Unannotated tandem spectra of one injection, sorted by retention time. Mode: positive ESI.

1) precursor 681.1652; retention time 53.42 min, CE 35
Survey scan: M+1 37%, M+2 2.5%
> 15 % | 301.0585; 549.0560
≤ 15 % | 286.0409; 463.0067; 595.0373

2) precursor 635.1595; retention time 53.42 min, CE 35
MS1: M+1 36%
> 15 % | 255.0531; 503.0559; 616.2256
≤ 15 % | 301.1504; 417.1105; 549.0953; 598.2822; 599.2172; 617.3094

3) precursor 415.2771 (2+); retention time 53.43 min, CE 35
> 15 % | 147.0235; 214.5403; 236.5308; 258.4635; 280.5183; 302.4996; 324.3107; 406.5933; 490.3764; 534.3092; 578.3146; 622.3687; 666.5414; 710.3920
≤ 15 % | 133.1056; 177.1478; 191.0135; 192.5299; 270.3851; 322.7697; 327.1917; 346.2373; 355.0033; 366.9548; 369.2173; 387.4508; 397.1918; 398.2014; 473.0392; 592.2967; 605.3091; 636.1471; 665.8792; 680.4520

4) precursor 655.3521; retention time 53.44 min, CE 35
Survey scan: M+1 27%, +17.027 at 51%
> 15 % | 271.2043; 272.1109; 273.2534; 275.3004; 276.9149; 299.1722; 317.2875; 345.4041; 351.6699; 363.3318; 456.7604; 457.9350; 473.3995; 479.3403; 491.2592; 493.2603; 513.8323; 522.9913; 565.6006; 588.2592; 589.2819; 596.1652; 601.8357; 609.6295; 611.3549; 619.1002; 620.0495; 624.9636; 628.5109; 637.3535; 639.6304
≤ 15 % | 269.2086; 328.8808; 407.1934; 486.7690; 581.2877

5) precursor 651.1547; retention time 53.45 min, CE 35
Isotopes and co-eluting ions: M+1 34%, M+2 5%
> 15 % | 271.0620; 519.0986
≤ 15 % | 433.1627; 565.0295

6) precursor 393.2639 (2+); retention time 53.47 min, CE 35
> 15 % | 177.1529; 278.9195; 322.9980; 358.4691; 367.0296; 375.1723; 384.7819; 402.3120; 446.2279; 490.3254
≤ 15 % | 131.0613; 133.1034; 166.7660; 209.1934; 216.9644; 221.0703; 230.8909; 249.0705; 265.2398; 280.7701; 287.3784; 309.0696; 331.3279; 341.6838; 357.3063; 361.2013; 364.9655; 371.3607; 381.2924; 534.2953; 578.3255

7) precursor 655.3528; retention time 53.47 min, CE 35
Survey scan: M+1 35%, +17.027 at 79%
> 15 % | 271.0681; 272.2275; 273.2487; 274.3349; 305.1373; 316.9611; 319.2971; 352.1796; 359.2568; 363.0896; 403.4132; 457.7436; 460.2078; 472.7039; 478.9366; 479.5433; 511.5507; 551.8049; 555.3319; 601.7128; 611.3298; 619.3286; 635.2665; 637.1473; 637.8345
≤ 15 % | 299.0616; 419.3179; 456.9741; 492.6923; 521.2121; 522.1364; 523.1910; 573.8054; 583.4307; 620.0396; 624.9943

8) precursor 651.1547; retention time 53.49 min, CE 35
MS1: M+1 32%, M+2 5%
> 15 % | 271.0573; 519.1077
≤ 15 % | 433.0632; 565.1237

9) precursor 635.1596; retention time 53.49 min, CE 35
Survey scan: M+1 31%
> 15 % | 254.9924; 256.0383; 503.0823; 504.0641
≤ 15 % | 418.1446; 550.1176; 618.2593

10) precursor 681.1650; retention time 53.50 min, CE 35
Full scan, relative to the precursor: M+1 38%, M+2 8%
> 15 % | 301.1182; 549.0806
≤ 15 % | 286.1398; 463.0698; 595.0191

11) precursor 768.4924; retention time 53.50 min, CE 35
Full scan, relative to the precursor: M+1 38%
> 15 % | 309.0901; 323.0234; 327.3407; 367.0347; 385.2185; 411.0707; 424.8191; 429.2057; 454.9084; 468.9931; 473.1047; 485.1205; 512.9196; 557.1085; 710.3256; 750.6237
≤ 15 % | 221.0980; 283.1262; 297.3463; 301.1257; 302.1267; 340.8243; 371.2955; 375.2424; 380.9667; 425.5015; 517.3068; 550.0351; 606.1213; 636.2000; 678.5536; 682.1980; 697.0731; 721.9783; 724.2182; 732.5540

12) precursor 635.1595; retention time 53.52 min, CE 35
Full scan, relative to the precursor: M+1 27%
> 15 % | 255.0716; 256.1765; 503.3052; 504.0847
≤ 15 % | 418.0861; 550.0999

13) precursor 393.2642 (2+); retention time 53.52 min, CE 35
> 15 % | 230.8896; 279.0082; 323.1281; 358.2558; 367.1197; 375.2545; 402.3368; 411.0688; 432.3111; 446.2754; 490.4066
≤ 15 % | 133.0045; 150.1659; 176.8712; 211.1598; 221.0998; 232.0216; 243.2619; 249.0587; 259.2344; 264.9490; 305.4977; 322.3656; 331.1798; 331.8205; 333.1633; 341.3491; 343.9841; 347.1843; 349.4084; 350.2231; 353.9383; 371.0329; 380.8552; 385.0835; 530.4783

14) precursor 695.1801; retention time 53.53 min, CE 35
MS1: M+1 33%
> 15 % | 301.1859; 315.0509; 563.0993
≤ 15 % | 258.1279; 271.0471; 286.0896; 299.0787; 476.2000; 477.1152; 545.1723; 609.1384; 676.1877; 677.2043

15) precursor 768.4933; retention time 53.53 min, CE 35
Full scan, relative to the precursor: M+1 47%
> 15 % | 265.0059; 279.1115; 308.8846; 322.7958; 327.1149; 367.0514; 381.1260; 385.1708; 411.0969; 425.0322; 429.1347; 455.1439; 469.0812; 485.0201; 512.9709
≤ 15 % | 235.2971; 272.3018; 341.1892; 353.2969; 365.2449; 371.1747; 384.4711; 388.1634; 415.2876; 473.2296; 486.0204; 530.5154; 606.0215; 628.2704; 686.8525; 697.1933; 710.2947; 714.9326; 724.4093; 749.8011; 750.4185

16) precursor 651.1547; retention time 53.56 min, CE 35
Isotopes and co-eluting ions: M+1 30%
> 15 % | 271.0677; 272.1630; 519.1296; 520.1788
≤ 15 % | 434.1712; 565.2847; 566.0872

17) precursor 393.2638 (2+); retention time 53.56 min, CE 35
> 15 % | 323.0469; 345.0266; 349.2479; 358.3230; 367.0321; 375.3074; 384.2570; 402.2341; 446.3191; 490.2458
≤ 15 % | 122.8297; 132.9429; 192.0683; 228.9226; 231.1287; 237.3354; 243.0621; 261.1738; 271.1727; 277.0986; 279.1801; 291.2818; 295.2878; 301.2131; 308.9139; 317.2548; 326.4033; 327.1104; 337.1435; 340.3952; 347.2668; 361.3596; 376.4641; 385.1854; 410.9612; 432.2349

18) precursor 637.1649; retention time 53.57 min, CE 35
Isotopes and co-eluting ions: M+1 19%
> 15 % | 255.0632; 256.0402; 257.0592; 503.0914; 504.2649; 505.1283
≤ 15 % | 301.0875; 551.1276

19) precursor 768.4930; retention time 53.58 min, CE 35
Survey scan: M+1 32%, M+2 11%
> 15 % | 265.0899; 278.8952; 301.2213; 302.3145; 309.1019; 323.0748; 327.1416; 341.0862; 353.2168; 367.0913; 371.1915; 381.0690; 385.1690; 411.0735; 425.1265; 429.1749; 455.2695; 469.1546; 473.0504; 485.0839; 557.0328; 697.3002; 750.0566
≤ 15 % | 283.2101; 322.3908; 344.4163; 398.2464; 428.1424; 499.3045; 512.9769; 635.4020; 636.2870; 691.0644; 710.3235; 724.3022; 733.0252

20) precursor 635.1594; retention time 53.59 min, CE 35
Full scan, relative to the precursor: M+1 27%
> 15 % | 255.0702; 256.1601; 257.1018; 504.0665; 505.1577
≤ 15 % | 301.0889; 419.1196; 503.1216; 551.0728

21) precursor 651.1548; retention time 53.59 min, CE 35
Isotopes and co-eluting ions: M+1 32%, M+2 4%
> 15 % | 271.0530; 272.0700; 519.0302; 520.1060
≤ 15 % | 433.0975; 434.1743; 566.1730

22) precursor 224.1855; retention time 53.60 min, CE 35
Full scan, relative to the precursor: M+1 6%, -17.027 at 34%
> 15 % | 206.9927
≤ 15 % | 182.8762; 196.1300; 207.9867

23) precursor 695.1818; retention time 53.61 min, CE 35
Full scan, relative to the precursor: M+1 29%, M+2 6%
> 15 % | 301.1667; 315.1020; 563.1003
≤ 15 % | 258.0273; 271.0674; 272.0614; 286.1229; 299.1402; 476.1678; 477.1082; 519.0283; 545.1856; 595.1071; 608.9171; 676.2798; 677.0895

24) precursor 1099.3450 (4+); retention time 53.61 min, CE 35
> 15 % | 893.4980; 980.4991; 1015.3995; 1053.1676; 1072.2200; 1132.8369; 1138.7926; 1162.0100; 1167.9165; 1185.6487; 1191.5435; 1227.0654; 1235.3588; 1277.7653; 1278.3832; 1326.9153; 1364.7365; 1407.3148
≤ 15 % | 563.3926; 691.4236; 785.4786; 818.3546; 822.4843; 823.4619; 894.2417; 966.3822; 981.4562; 1005.6843; 1043.8386; 1130.1117; 1177.4501; 1180.6382; 1226.0896; 1237.7607; 1358.6843; 1522.5897

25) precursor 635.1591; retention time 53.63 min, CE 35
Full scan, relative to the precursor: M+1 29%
> 15 % | 255.0424; 256.0565; 257.0382; 503.0675; 504.0790; 505.2223
≤ 15 % | 301.0969; 419.1475; 551.1314

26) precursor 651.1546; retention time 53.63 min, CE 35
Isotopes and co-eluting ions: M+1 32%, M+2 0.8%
> 15 % | 271.0784; 272.0809; 519.2405; 520.2206
≤ 15 % | 433.0640; 434.1690; 476.1340; 566.1675

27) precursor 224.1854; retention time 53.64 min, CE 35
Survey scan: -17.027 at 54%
> 15 % | 182.8613; 207.1035
≤ 15 % | 195.9623; 206.1733; 208.1195

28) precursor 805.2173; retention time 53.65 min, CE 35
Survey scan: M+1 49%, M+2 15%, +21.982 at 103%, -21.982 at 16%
> 15 % | 271.1428; 519.1841
≤ 15 % | 433.0710; 557.3028; 787.2855

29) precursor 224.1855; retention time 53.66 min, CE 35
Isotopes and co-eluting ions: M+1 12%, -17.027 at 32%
> 15 % | 182.8267; 206.2129; 207.0662
≤ 15 % | 178.0268; 196.0925; 208.0368

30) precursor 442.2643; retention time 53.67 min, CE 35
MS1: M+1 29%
> 15 % | 271.1728; 330.1167; 368.0755; 369.1154; 370.1151; 378.3206; 381.1140; 424.2208; 424.9636; 428.1778
≤ 15 % | 146.9375; 148.1045; 157.1306; 219.1934; 249.1652; 258.7489; 269.1873; 280.0233; 284.2925; 292.9293; 312.1254; 315.2267; 362.1919; 380.3295; 382.1449; 384.2867; 385.7986; 388.3663; 399.2903; 400.0120; 401.0378; 415.2984; 423.4387; 427.2992; 433.2067

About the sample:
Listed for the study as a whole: Petroselinum crispum, blank sample
MS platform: LTQ-FT (Thermo Fisher Scientific)
Run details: treatment: greenhouse grown; cultivar: Paramount; tissue: shoot; organism: Petroselinum crispum
Study: LC-MS analysis of parsley
Accession: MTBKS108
